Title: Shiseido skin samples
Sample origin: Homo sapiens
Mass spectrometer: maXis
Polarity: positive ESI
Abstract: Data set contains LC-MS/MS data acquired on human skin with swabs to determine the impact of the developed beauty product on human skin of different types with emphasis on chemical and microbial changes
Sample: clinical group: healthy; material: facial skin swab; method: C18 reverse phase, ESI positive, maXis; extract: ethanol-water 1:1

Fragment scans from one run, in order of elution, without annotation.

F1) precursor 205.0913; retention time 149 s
Large: 142.988	163.032	183.075	185.966	186.963	205.091. Small: 109.103	162.982	170.868	174.929	177.006	181.012	183.179	189.054.

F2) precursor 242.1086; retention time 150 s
Large: 167.064	220.104	231.929	242.111. Small: 135.068	152.949	157.025	174.077	176.067	182.119	184.928	214.214	221.909	237.063.

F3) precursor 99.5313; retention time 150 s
Large: 79.020	88.023	97.029. Small: 91.993.

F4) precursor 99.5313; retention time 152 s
Large: 79.020	88.022	89.059	91.027	97.008	97.030.

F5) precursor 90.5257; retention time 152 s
Large: 81.521	88.024	88.524.

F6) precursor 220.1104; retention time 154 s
Large: 89.060	90.061	141.060	173.045	174.081	175.086	184.966	188.970	191.940	193.064	197.103	198.099	217.090	218.094.

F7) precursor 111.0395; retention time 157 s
Large: 90.529	98.513	99.013	99.533	100.029	102.978	108.536.

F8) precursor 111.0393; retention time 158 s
Large: 87.003	97.029	109.035.

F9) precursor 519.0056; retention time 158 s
Large: 498.508	507.497	507.994. Small: 321.929	349.883	395.976	396.851	417.833	453.936	467.862	498.653	499.818	515.752	516.505.

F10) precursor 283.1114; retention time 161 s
Large: 111.044	156.016	189.047	233.070	236.903	251.078	260.109. Small: 143.102	171.926	262.102	262.920	265.900	273.914	277.097.

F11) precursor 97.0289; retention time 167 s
Large: 78.994.

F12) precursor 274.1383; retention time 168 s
Large: 176.068	207.090	233.904	235.091	249.068	251.929	274.141. Small: 193.070	198.929	216.914	228.149	229.102	247.089	264.060.

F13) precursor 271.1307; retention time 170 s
Large: 234.952	252.126	252.961	253.960. Small: 171.916	179.065	180.136	212.929	215.888	216.944	221.924	242.928	262.914	269.177.

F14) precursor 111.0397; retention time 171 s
Large: 79.019	88.021	95.978	97.029.

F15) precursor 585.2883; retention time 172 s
Large: 585.287. Small: 249.106	293.134	304.879	316.354	343.860	409.860	465.874	506.143	519.761	525.286	526.917	567.812	583.290.

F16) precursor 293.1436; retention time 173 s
Large: 271.130	293.143. Small: 161.064	177.112	183.079	189.043	196.085	205.088	207.051	227.104	229.861	233.068	249.118	251.082.

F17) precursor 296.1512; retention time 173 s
Large: 296.152. Small: 182.910	193.139	219.086	230.934	231.922	257.930	260.921	266.951	274.918	275.073	275.909	277.059	294.154.

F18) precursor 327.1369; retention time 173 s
Large: 163.031	203.074	207.062	233.071	267.930	277.098	290.895	304.132	305.142	308.905	310.922	313.901	321.123	325.268.

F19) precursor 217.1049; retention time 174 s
Large: 217.103. Small: 84.961	108.992	162.976	170.966	171.082	174.977	180.945	181.947	182.978	191.063.

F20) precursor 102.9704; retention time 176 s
Large: 84.960	99.528. Small: 79.017	90.522.

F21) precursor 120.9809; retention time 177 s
Large: 84.960	102.972	120.980. Small: 84.985	88.022	97.004	97.027	102.006.

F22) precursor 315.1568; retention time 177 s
Large: 315.157. Small: 89.060	161.064	174.071	189.044	205.090	218.103	233.070	240.110	252.082	262.126	277.093	293.144	294.913.

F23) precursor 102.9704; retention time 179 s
Large: 84.959	97.027. Small: 97.528.

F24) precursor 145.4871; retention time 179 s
Large: 84.957	99.004	102.969	123.965	128.019	133.981. Small: 127.994.

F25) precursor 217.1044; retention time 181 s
Large: 217.107. Small: 174.965	180.949	191.058	197.938	198.958	206.979	212.951.

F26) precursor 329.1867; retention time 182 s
Large: 89.061	133.086	177.110	184.948	189.109	221.139	258.905	269.924	276.904	294.915	308.908	312.928	327.189	329.191.

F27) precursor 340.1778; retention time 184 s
Large: 80.052	89.059	133.085	164.103	177.110	283.183	311.040	330.393. Small: 107.071	117.092	168.104	259.883	329.884	331.890.

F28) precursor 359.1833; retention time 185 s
Large: 359.183. Small: 89.060	133.086	174.072	177.110	189.047	210.115	233.073	240.114	251.080	277.096	337.171	337.670	351.196.

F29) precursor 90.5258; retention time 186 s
Large: 79.016	88.025.

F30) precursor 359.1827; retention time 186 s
Large: 359.184. Small: 89.060	133.085	188.104	218.098	227.103	233.065	240.118	277.094	280.924	284.138	337.171	337.672	351.201.

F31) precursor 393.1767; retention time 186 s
Large: 189.039	193.138	211.063	224.120	328.008	356.009	359.194	359.871	367.875	369.832	370.168	373.870	375.208	391.264.

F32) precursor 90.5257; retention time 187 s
Large: 79.019	79.521	88.024.

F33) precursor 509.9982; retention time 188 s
Large: 498.496	507.494. Small: 202.987	359.852	360.134	437.848	451.502	462.197	480.492	499.001	503.344	507.326	508.002	508.496.

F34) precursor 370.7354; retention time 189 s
Large: 89.060	133.086	166.089	177.116	239.148. Small: 146.095	199.124	223.152	225.791	283.175	339.384	342.362	356.886	368.886.

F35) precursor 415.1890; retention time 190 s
Large: 189.045	233.064	314.859	321.136	332.862	342.876	345.881	346.178	368.873	370.866	387.889	392.194	392.687	393.956.

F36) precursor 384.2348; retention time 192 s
Large: 89.060	133.086	177.112	221.137. Small: 90.062	102.068	124.080	134.088	155.101	164.105	178.111	199.121	239.144	283.170.

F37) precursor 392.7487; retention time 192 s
Large: 89.060	133.086	166.089	177.112	188.102	221.138. Small: 131.071	232.128	243.149	261.135	265.165	283.177	327.199	384.234.

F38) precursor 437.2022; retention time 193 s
Large: 189.042	233.072	251.078	414.199	414.703	415.201. Small: 181.043	207.055	277.097	303.111	370.172	403.209	406.219	435.276.

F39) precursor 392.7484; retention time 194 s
Large: 89.059	107.067	133.085	166.090	210.132	312.980	318.853	325.901	345.379	345.908	347.911	348.801	354.903	372.904.

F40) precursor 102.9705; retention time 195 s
Large: 84.960	85.002	88.025	102.971. Small: 85.026	88.105.

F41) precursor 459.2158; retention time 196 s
Large: 233.069	251.082	436.213	436.715. Small: 189.042	207.056	277.095	321.126	370.174	392.185	414.200	425.221	425.726	437.209.

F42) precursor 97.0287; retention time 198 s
Large: 78.995	79.007.

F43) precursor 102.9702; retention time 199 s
Large: 84.959	88.524. Small: 99.906.

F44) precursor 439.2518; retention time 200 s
Large: 89.060	133.088	134.088	177.111	217.110	221.139	262.920	311.812	311.851	381.856	390.013	406.898	437.325	439.247.

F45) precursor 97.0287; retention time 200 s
Large: 78.996.

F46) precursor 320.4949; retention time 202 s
Large: 174.071	189.042	207.054	218.099	227.107	233.068	233.933	240.110	249.119	251.077	262.126	277.095	278.100	306.158.

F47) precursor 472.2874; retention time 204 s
Large: 89.060	133.086	177.112	221.138. Small: 102.067	124.081	155.099	175.098	178.113	195.126	199.127	243.153	265.166	327.204.

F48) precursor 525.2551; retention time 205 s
Large: 233.070	277.095	494.269	502.252	502.753. Small: 189.044	207.054	251.079	303.110	480.244	481.241	491.266	494.770	503.259.

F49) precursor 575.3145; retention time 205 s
Large: 575.316. Small: 133.085	277.095	293.896	339.211	418.213	437.233	506.274	520.806	532.249	532.742	572.311	572.813	573.311.

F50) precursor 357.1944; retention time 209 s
Large: 89.060	133.085	152.059	174.075	196.085	233.069	240.111	251.083	263.106	277.094	280.929	284.134	328.156	338.907.

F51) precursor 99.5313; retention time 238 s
Large: 79.016	88.023	97.027. Small: 82.016	94.005	96.002.

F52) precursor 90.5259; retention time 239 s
Large: 79.019	88.023.

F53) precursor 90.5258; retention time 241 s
Large: 79.019	88.022. Small: 88.521.

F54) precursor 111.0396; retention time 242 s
Large: 79.019	87.003	96.013	97.028	97.988	100.030.

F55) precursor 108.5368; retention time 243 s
Large: 79.017	88.024	91.027	97.028	98.022	99.006.

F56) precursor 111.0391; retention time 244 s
Large: 99.016	100.020	107.117.

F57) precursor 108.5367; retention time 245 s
Large: 79.016	86.006	87.002	88.024. Small: 99.011.

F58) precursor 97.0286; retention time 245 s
Large: 81.147.

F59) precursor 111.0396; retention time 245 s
Large: 87.005	87.997	88.023	91.028	97.028	99.014	100.033.

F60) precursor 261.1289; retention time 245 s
Large: 261.131. Small: 185.900	195.910	209.067	212.926	224.940	239.064	243.016	243.931	248.938	249.939	251.178.
